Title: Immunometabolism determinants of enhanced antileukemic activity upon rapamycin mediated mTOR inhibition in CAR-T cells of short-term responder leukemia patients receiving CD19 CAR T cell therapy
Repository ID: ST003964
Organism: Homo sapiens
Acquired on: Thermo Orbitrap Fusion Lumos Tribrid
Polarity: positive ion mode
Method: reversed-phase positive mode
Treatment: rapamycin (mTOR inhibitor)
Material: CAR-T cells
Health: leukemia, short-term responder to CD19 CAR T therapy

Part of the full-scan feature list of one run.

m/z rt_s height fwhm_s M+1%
356.070 4 1.6e6 9 -
195.993 4 6.6e5 6 -
137.964 4 2.9e5 4 -
165.983 5 7.1e5 6 -
118.943 5 6.0e5 4 -
138.986 5 5.0e5 29 -
125.986 5 5.7e5 3 -
171.993 5 5.3e5 37 -
118.086 6 1.0e6 3 -
154.990 6 1.3e6 12 -
169.977 6 8.2e5 35 -
137.987 6 6.4e5 43 -
199.988 6 5.6e5 38 -
167.977 7 1.0e6 50 -
190.993 7 6.3e5 35 -
116.966 7 6.0e5 4 -
137.132 7 5.6e5 9 -
141.979 7 3.7e5 54 -
118.086 8 1.2e6 2 -
131.118 9 3.4e5 46 -
125.986 9 6.6e5 4 -
131.974 9 5.2e5 10 -
141.091 9 3.9e5 6 -
136.022 9 3.4e5 27 -
111.968 10 5.2e5 2 -
123.080 10 5.0e5 7 -
123.080 12 5.6e5 3 -
139.112 12 3.2e5 55 -
141.091 13 4.5e5 4 -
139.075 13 3.9e5 53 11
137.132 15 5.1e5 9 -
135.945 15 3.8e5 2 -
141.091 16 4.4e5 8 -
153.091 18 3.0e5 53 -
125.986 19 8.0e5 10 -
144.982 19 5.3e5 38 -
122.096 19 4.4e5 19 -
171.149 21 3.5e5 54 -
128.951 23 1.7e6 8 -
125.986 23 8.2e5 5 -
123.080 23 6.3e5 8 -
122.096 24 4.9e5 7 -
123.080 26 6.0e5 2 -
123.080 30 6.0e5 15 -
122.096 30 4.5e5 3 -
137.132 31 5.4e5 13 -
135.945 32 4.4e5 15 -
140.982 32 3.9e5 29 -
125.986 33 8.2e5 11 -
118.086 37 1.6e6 30 -
130.966 38 1.1e6 21 -
128.019 38 3.6e5 13 -
137.132 39 5.2e5 10 -
140.982 41 3.6e5 5 -
137.132 42 5.3e5 3 16
128.019 42 3.7e5 4 -
135.945 43 6.7e5 10 -
128.019 44 4.6e5 2 -
118.943 45 4.4e5 6 -
141.091 45 3.7e5 3 -
128.951 46 1.4e6 9 -
116.966 46 1.0e6 36 -
137.132 46 6.0e5 4 -
140.982 46 3.1e5 5 -
107.950 47 3.4e5 14 -
152.047 48 5.2e5 54 -
327.008 48 5.1e5 54 -
140.982 48 3.4e5 10 -
123.080 49 5.8e5 17 -
169.086 49 7.3e5 53 13
329.005 49 5.2e5 54 -
137.132 50 6.4e5 4 -
141.091 50 4.1e5 12 -
213.923 50 3.3e5 15 -
118.943 50 8.8e5 6 -
389.112 50 4.8e5 54 32
102.970 50 4.5e5 9 -
107.950 50 3.8e5 9 -
132.998 51 6.5e5 4 -
100.024 51 4.2e5 3 -
112.006 52 1.4e6 2 -
163.940 52 1.4e6 14 -
357.067 52 1.1e6 19 -
107.001 52 5.2e5 3 -
100.024 53 1.4e6 3 15
195.123 53 5.0e5 49 -
249.926 53 3.8e5 7 15
225.061 53 3.1e5 15 -
149.045 53 3.1e5 56 -
152.036 54 1.4e6 6 11
123.040 54 6.2e5 4 17
375.095 54 3.6e5 16 -
244.947 54 3.1e5 6 -
218.984 55 1.4e6 5 24
106.004 55 7.5e5 4 9
114.988 55 6.2e5 6 12
373.080 55 4.6e5 19 27
202.971 55 3.4e5 5 -
142.035 55 3.4e5 6 -
201.974 55 3.3e5 5 -
169.046 55 3.3e5 7 -
149.953 55 2.9e5 6 -
102.970 55 1.7e6 5 -
135.945 55 1.6e6 14 4
116.966 55 1.4e6 11 -
242.000 55 1.2e6 5 23
143.997 55 1.0e6 6 -
146.030 55 1.0e6 6 14
223.989 55 9.1e5 6 23
106.004 55 6.9e5 5 10
216.951 55 6.5e5 5 14
130.008 55 5.1e5 54 -
133.999 55 4.7e5 6 -
167.013 55 4.1e5 5 -
263.947 55 4.1e5 7 -
120.981 55 3.8e5 5 -
239.967 55 3.4e5 5 -
255.939 55 2.9e5 7 -
157.015 55 2.9e5 6 -
131.118 56 8.7e5 4 -
144.961 56 3.4e5 13 -
118.086 57 1.0e6 5 -
245.230 57 8.8e5 15 14
224.063 57 4.1e5 14 -
251.160 57 1.6e6 6 13
227.219 57 3.0e5 15 -
147.113 58 4.2e5 5 -
340.932 58 1.8e6 3 -
204.957 58 1.8e6 3 -
476.907 58 1.6e6 3 -
220.935 58 8.5e5 4 -
236.907 58 2.9e5 3 -
612.882 59 1.6e6 3 -
680.869 59 1.5e6 3 23
748.856 59 1.4e6 3 28
544.894 59 1.4e6 3 -
288.922 59 1.3e6 4 -
816.844 59 1.2e6 3 -
884.831 59 1.1e6 3 -
140.068 59 1.0e6 7 -
424.896 59 9.1e5 4 -
764.833 59 8.2e5 3 -
356.909 59 7.9e5 4 -
696.846 59 7.7e5 3 -
832.820 59 7.2e5 4 -
492.884 59 7.2e5 3 -
628.858 59 7.1e5 3 -
253.910 59 7.0e5 5 -
725.860 59 6.1e5 3 -
560.871 59 6.1e5 5 -
699.853 59 6.1e5 3 -
869.822 59 5.8e5 2 -
952.818 59 5.6e5 3 -
900.807 59 4.8e5 3 -
759.854 59 4.6e5 3 -
623.879 59 4.6e5 2 -
861.834 59 4.5e5 2 -
657.873 59 4.4e5 2 -
216.923 59 3.9e5 2 -
827.841 59 3.8e5 2 -
349.892 59 3.2e5 2 -
576.844 59 2.9e5 2 -
304.895 59 7.4e5 5 -
665.860 59 6.6e5 3 -
997.810 59 6.5e5 4 -
733.847 59 6.3e5 3 -
767.842 59 5.3e5 3 -
929.821 59 4.8e5 2 -
644.832 59 3.4e5 2 -
417.880 59 3.4e5 3 -
1005.796 59 3.3e5 3 -
957.474 60 7.8e5 4 -
835.828 60 6.0e5 3 -
877.809 60 4.2e5 3 -
508.857 60 3.6e5 3 -
372.882 60 3.4e5 3 -
1002.799 61 1.2e6 3 -
980.473 61 6.2e5 3 -
1009.308 61 1.5e6 4 -
1025.462 61 1.3e6 3 125
1280.751 61 1.2e6 4 -
1153.269 61 1.2e6 4 72
1145.281 61 1.1e6 4 -
1348.737 61 9.9e5 4 -
1314.746 61 9.8e5 4 -
1382.735 61 9.0e5 3 -
1059.441 61 7.4e5 4 -
209.078 61 6.9e5 8 -
1189.754 61 5.9e5 4 -
1213.270 61 5.8e5 3 -
1257.411 61 5.7e5 3 -
917.474 61 5.6e5 3 -
440.870 61 5.6e5 4 -
348.990 61 5.6e5 4 -
1433.713 61 4.0e5 3 -
1246.761 62 1.8e6 4 -
1030.786 62 1.7e6 3 -
226.965 62 1.6e6 4 -
1013.449 62 1.4e6 3 -
1093.449 62 1.4e6 4 -
394.084 62 1.4e6 9 -
1077.294 62 1.4e6 4 -
567.391 62 1.2e6 5 -
1008.125 62 1.2e6 4 -
962.799 62 1.1e6 4 -
1070.786 62 1.1e6 4 -
1189.422 62 1.0e6 2 -
1111.288 62 1.0e6 4 96
980.138 62 1.0e6 3 -
395.081 62 9.8e5 8 -
1031.120 62 9.2e5 3 -
968.124 62 8.9e5 2 -
1116.111 62 8.7e5 2 -
963.133 62 8.3e5 2 -
1289.242 62 7.6e5 3 82
1255.250 62 6.7e5 3 -
1172.420 62 6.4e5 3 123
226.935 62 6.3e5 6 -
1048.459 62 6.3e5 3 -
1229.422 62 6.0e5 3 161
912.150 62 5.4e5 3 -
1365.218 62 5.1e5 3 -
839.340 62 1.8e6 4 -
1330.722 62 1.8e6 4 41
975.314 62 1.8e6 4 129
1212.764 62 1.7e6 5 -
532.895 62 1.6e6 4 -
1254.748 62 1.6e6 4 -
771.353 62 1.6e6 5 -
923.301 62 1.5e6 5 -
1098.773 62 1.5e6 3 -
1149.421 62 1.5e6 3 -
1036.111 62 1.5e6 4 -
1081.435 62 1.5e6 3 -
1288.741 62 1.5e6 4 43
1085.282 62 1.5e6 5 83
1119.275 62 1.3e6 4 82
1076.111 62 1.3e6 5 -
1127.262 62 1.3e6 4 149
1053.449 62 1.2e6 4 -
1043.301 62 1.2e6 5 127
1144.096 62 1.1e6 4 -
1121.435 62 1.1e6 4 -
1179.274 62 1.1e6 4 -
1048.123 62 1.0e6 4 -
1013.784 62 1.0e6 4 -
1166.759 62 1.0e6 3 -
1104.766 62 9.6e5 3 -
1221.256 62 9.6e5 4 -
1184.096 62 9.5e5 3 -
1138.773 62 9.2e5 4 -
1390.721 62 8.7e5 2 -
1398.709 62 7.9e5 4 -
1217.409 62 7.9e5 3 -
1099.441 62 7.8e5 3 -
1167.096 62 7.8e5 4 -
1054.116 62 7.8e5 3 -
1127.428 62 7.6e5 3 252
1222.737 62 7.3e5 2 -
1178.079 62 7.1e5 3 -
1036.779 62 7.1e5 4 -
1014.116 62 7.0e5 2 -
1031.455 62 7.0e5 3 -
945.462 62 6.4e5 3 -
1323.234 62 5.4e5 3 86
1190.091 62 5.3e5 3 -
185.042 62 4.9e5 4 -
100.758 62 4.6e5 3 -
1322.735 63 1.7e6 4 27
1202.734 63 1.6e6 3 -
1296.727 63 1.5e6 4 58
1093.268 63 1.4e6 3 94
1104.098 63 1.3e6 4 -
1161.255 63 1.2e6 4 -
1149.757 63 1.0e6 5 -
1087.428 63 1.0e6 5 -
1356.728 63 9.9e5 4 -
996.112 63 9.8e5 5 -
1200.071 63 9.5e5 3 -
1466.694 63 9.1e5 3 -
583.364 63 9.1e5 4 -
1432.698 63 7.8e5 3 -
1082.103 63 6.9e5 5 -
217.105 63 6.8e5 14 -
968.792 63 6.5e5 6 -
1205.396 63 6.3e5 3 -
952.149 63 5.2e5 4 -
1122.102 63 5.1e5 4 -
1088.124 63 4.4e5 6 -
685.346 63 1.8e6 5 122
1025.282 63 1.8e6 4 95
795.314 63 1.6e6 2 132
863.301 63 1.6e6 3 113
991.288 63 1.6e6 5 170
651.352 63 1.5e6 5 -
1176.728 63 1.5e6 3 60
617.358 63 1.5e6 2 -
761.320 63 1.4e6 3 123
931.288 63 1.4e6 3 94
1154.749 63 1.4e6 4 -
1236.729 63 1.3e6 3 -
1059.274 63 1.3e6 4 143
575.378 63 1.3e6 5 -
548.869 63 1.3e6 4 -
1067.262 63 1.2e6 3 -
693.333 63 1.2e6 5 127
1172.085 63 1.2e6 4 -
235.057 63 1.2e6 3 -
965.282 63 1.1e6 3 129
1187.262 63 1.1e6 4 87
1364.713 63 1.1e6 6 -
1033.269 63 1.1e6 3 115
727.326 63 1.1e6 5 -
1064.098 63 1.0e6 3 -
1132.085 63 1.0e6 5 -
1278.709 63 9.9e5 3 -
659.339 63 9.7e5 2 -
1086.762 63 9.3e5 4 -
1155.081 63 9.2e5 2 -
1041.436 63 9.0e5 4 122
1263.237 63 8.8e5 3 -
1346.697 63 8.7e5 3 -
940.137 63 8.6e5 4 -
1137.411 63 8.6e5 3 -
1338.709 63 8.5e5 4 -
181.084 63 8.0e5 10 -
1109.423 63 8.0e5 4 119
1046.763 63 7.9e5 3 -
176.122 63 5.5e5 9 -
506.888 63 5.5e5 5 -
350.987 63 5.1e5 9 -
818.773 64 1.8e6 3 -
190.912 64 1.7e6 4 -
904.779 64 1.7e6 3 -
260.898 64 1.6e6 4 -
478.836 64 1.6e6 3 -
750.785 64 1.6e6 3 -
886.760 64 1.5e6 2 -
1210.722 64 1.5e6 2 -
464.860 64 1.5e6 3 -
999.275 64 1.3e6 3 110
682.798 64 1.2e6 3 -
274.873 64 1.1e6 2 -
829.307 64 1.1e6 3 130
912.767 64 1.1e6 3 -
1169.243 64 9.7e5 3 83
532.848 64 9.1e5 3 -
173.078 64 8.7e5 11 -
178.289 64 8.3e5 5 -
954.747 64 8.1e5 2 -
149.617 64 7.8e5 7 -
410.849 64 7.6e5 2 -
396.872 64 7.0e5 3 -
149.605 64 6.9e5 7 -
1245.723 64 6.4e5 3 -
840.890 65 1.8e6 2 -
882.871 65 1.4e6 2 -
556.858 65 7.3e5 6 -
696.929 65 1.7e6 2 -
644.915 65 1.7e6 2 -
874.885 65 1.6e6 2 -
133.060 66 1.6e6 2 -
150.014 66 1.4e6 2 -
120.003 66 1.3e6 2 -
225.035 66 1.7e6 3 -
114.066 66 1.6e6 2 -
759.267 67 1.5e6 2 -
451.121 67 1.1e6 2 -
530.116 67 9.6e5 2 -
178.009 67 7.7e5 2 -
156.077 67 7.3e5 9 -
265.112 67 5.8e5 2 -
228.037 67 5.0e5 4 -
214.006 67 4.3e5 4 -
364.121 68 1.5e6 3 -
407.157 68 1.4e6 3 -
185.032 68 1.4e6 3 -
152.022 68 1.3e6 3 -
184.094 68 1.1e6 4 -
533.099 68 1.1e6 3 -
531.123 68 1.1e6 3 -
151.048 68 1.0e6 4 -
515.159 68 9.7e5 3 -
293.025 68 8.8e5 3 -
156.027 68 8.7e5 4 -
466.135 68 7.4e5 3 -
476.144 68 6.4e5 3 -
241.031 68 6.2e5 3 -
234.097 68 6.1e5 5 -
131.118 68 5.4e5 4 -
372.143 68 4.7e5 3 -
454.162 68 1.7e6 4 -
116.034 68 1.2e6 4 -
370.164 68 1.2e6 3 -
540.172 68 1.1e6 3 -
444.154 68 1.0e6 3 -
280.995 68 9.8e5 4 -
394.141 68 9.7e5 3 -
252.108 68 9.4e5 4 -
417.032 68 7.2e5 3 -
